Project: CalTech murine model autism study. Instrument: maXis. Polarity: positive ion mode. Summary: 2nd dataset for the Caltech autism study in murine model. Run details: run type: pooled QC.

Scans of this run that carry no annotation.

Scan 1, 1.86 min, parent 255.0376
Abundant: 155.9754
Less abundant: 130.0743, 158.9795, 167.0308, 173.9846, 190.9868, 194.9576, 195.0257, 204.8940, 204.9680, 209.1398, 214.9823, 232.9689, 239.1465

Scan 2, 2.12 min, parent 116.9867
Abundant: 98.9764
Low abundance: 116.9846

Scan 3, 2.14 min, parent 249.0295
Abundant: 98.9767, 207.0181
Less abundant: 143.0064, 148.9999, 161.0139, 166.9407, 168.9176, 177.0232, 189.0118, 205.9923, 206.9425, 206.9847, 219.0205, 225.0280

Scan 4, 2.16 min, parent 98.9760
Abundant: 98.9759
Low abundance: 99.0041, 99.0445, 99.0565

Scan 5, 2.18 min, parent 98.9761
Abundant: 98.9764
Low abundance: 98.0790, 98.8545, 99.1848

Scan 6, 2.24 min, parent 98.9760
Abundant: 98.9758
Low abundance: 99.0823

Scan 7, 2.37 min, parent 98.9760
Abundant: 98.9762
Low abundance: 96.1879, 96.5290

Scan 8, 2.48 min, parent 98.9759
Abundant: 98.9758
Low abundance: 98.5113

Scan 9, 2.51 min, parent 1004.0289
Abundant: 943.9852
Less abundant: 363.9784, 368.1968, 400.4451, 430.7700, 564.8295, 659.8029, 676.2601, 835.7390, 852.9892, 944.9661
Low abundance: 500.4176, 646.7875, 916.9073

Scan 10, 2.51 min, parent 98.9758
Abundant: 98.9761

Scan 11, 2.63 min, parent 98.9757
Abundant: 98.9763
Low abundance: 97.9905

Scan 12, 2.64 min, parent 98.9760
Abundant: 98.9760
Low abundance: 89.9695, 94.9046
